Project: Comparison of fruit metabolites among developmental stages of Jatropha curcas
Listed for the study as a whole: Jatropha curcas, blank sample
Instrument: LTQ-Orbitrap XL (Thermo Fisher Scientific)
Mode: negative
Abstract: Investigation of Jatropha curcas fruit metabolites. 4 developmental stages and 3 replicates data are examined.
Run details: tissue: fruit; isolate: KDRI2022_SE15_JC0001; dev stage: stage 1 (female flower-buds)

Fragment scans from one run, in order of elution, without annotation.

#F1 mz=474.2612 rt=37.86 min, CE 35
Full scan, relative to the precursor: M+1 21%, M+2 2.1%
277.2158 ... 999

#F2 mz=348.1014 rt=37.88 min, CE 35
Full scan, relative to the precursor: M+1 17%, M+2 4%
207.0695 ... 999 | 304.0662 ... 765

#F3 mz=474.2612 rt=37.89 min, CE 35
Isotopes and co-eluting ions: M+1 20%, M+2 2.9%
277.2325 ... 999

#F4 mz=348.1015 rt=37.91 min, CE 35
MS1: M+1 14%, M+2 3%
207.0677 ... 999 | 304.0753 ... 868

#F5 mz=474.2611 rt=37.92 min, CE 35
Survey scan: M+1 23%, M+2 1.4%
277.2067 ... 999

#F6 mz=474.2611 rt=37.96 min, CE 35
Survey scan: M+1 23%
277.2047 ... 999

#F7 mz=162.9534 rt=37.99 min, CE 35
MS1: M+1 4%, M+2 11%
127.0283 ... 999 | 125.0438 ... 995 | 119.0081 ... 186 | 145.1581 ... 73 | 121.1069 ... 34 | 135.1548 ... 31

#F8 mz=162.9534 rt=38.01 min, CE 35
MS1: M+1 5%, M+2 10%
125.0394 ... 999 | 126.9708 ... 783 | 119.0574 ... 142 | 89.0241 ... 66 | 71.0881 ... 47

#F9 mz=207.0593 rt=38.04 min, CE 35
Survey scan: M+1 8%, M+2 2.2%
173.1562 ... 999 | 74.0354 ... 398 | 189.0645 ... 115 | 161.0889 ... 53 | 84.0611 ... 39

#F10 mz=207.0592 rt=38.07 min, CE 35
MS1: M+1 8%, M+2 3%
173.0253 ... 999 | 74.0535 ... 348 | 189.1155 ... 55 | 161.1140 ... 52 | 134.0885 ... 39

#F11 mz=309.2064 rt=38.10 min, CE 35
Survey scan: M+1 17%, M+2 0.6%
291.1896 ... 999 | 197.1832 ... 731 | 263.3034 ... 157 | 227.1335 ... 134 | 265.2050 ... 130 | 273.3154 ... 74 | 199.2495 ... 56 | 247.1974 ... 30

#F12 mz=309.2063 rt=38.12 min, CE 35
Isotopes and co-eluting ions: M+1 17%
291.2868 ... 999 | 197.1606 ... 719 | 263.2910 ... 149 | 265.2913 ... 134 | 227.1904 ... 120 | 273.2914 ... 77

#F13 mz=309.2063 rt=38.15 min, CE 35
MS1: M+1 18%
291.1598 ... 999 | 197.1592 ... 749 | 263.3072 ... 166 | 265.2067 ... 132 | 227.2432 ... 126 | 273.3138 ... 75 | 199.2204 ... 59

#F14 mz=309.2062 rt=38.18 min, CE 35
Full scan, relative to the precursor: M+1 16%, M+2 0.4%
291.2193 ... 999 | 197.1698 ... 744 | 263.2278 ... 169 | 265.2826 ... 138 | 227.1606 ... 132 | 273.2947 ... 85 | 199.1403 ... 59

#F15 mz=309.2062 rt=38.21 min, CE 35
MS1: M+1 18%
291.1893 ... 999 | 197.1244 ... 760 | 263.2332 ... 151 | 227.2405 ... 124 | 265.1659 ... 115 | 273.2123 ... 72 | 199.1582 ... 59

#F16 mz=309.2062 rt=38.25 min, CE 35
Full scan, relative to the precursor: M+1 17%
291.2130 ... 999 | 197.1169 ... 610 | 265.2477 ... 116 | 263.2764 ... 105 | 227.2286 ... 100 | 273.3324 ... 83 | 199.2271 ... 50 | 247.2654 ... 30

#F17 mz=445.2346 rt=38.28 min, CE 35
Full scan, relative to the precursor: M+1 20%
277.2245 ... 999

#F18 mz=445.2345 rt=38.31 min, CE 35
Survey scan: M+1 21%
277.2319 ... 999

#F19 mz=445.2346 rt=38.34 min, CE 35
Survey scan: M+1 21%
277.2372 ... 999

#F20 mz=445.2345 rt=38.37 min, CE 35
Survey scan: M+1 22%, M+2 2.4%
277.1714 ... 999

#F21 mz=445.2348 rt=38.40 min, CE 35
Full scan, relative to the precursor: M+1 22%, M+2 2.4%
277.2228 ... 999

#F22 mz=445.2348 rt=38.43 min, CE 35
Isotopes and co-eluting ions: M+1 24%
277.2126 ... 999

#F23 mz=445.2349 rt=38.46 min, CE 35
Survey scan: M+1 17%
277.1995 ... 999

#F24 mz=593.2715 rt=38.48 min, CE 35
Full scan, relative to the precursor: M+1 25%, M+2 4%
315.0678 ... 999 | 241.0483 ... 598 | 223.0548 ... 338 | 277.3014 ... 315 | 333.0707 ... 110 | 259.1429 ... 34

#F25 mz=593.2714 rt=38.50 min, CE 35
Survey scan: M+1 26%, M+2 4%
315.0610 ... 999 | 241.0275 ... 628 | 277.2951 ... 314 | 222.9815 ... 310 | 333.0510 ... 128

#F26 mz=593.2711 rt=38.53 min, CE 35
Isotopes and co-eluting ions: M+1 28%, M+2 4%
315.0782 ... 999 | 240.9845 ... 612 | 222.9637 ... 308 | 277.2454 ... 306 | 333.1273 ... 120

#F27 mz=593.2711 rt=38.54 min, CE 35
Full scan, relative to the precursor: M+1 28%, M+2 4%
315.0732 ... 999 | 241.0089 ... 639 | 222.9834 ... 365 | 316.1148 ... 293 | 278.2397 ... 188 | 277.2622 ... 178 | 242.0284 ... 150 | 333.0285 ... 114 | 224.0801 ... 63 | 334.1385 ... 40

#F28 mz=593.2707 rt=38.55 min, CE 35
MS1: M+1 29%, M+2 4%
315.0311 ... 999 | 241.0550 ... 659 | 223.0010 ... 322 | 277.2813 ... 300 | 333.0094 ... 125 | 259.0373 ... 34

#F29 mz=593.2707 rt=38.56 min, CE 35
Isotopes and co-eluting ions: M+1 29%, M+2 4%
315.0649 ... 999 | 241.0108 ... 610 | 223.0703 ... 324 | 316.1248 ... 244 | 277.2032 ... 240 | 278.2988 ... 146 | 333.1750 ... 103 | 242.1026 ... 96 | 224.0514 ... 53

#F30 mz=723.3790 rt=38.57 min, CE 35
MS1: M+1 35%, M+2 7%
677.0486 ... 999 | 676.3788 ... 74 | 397.2165 ... 61
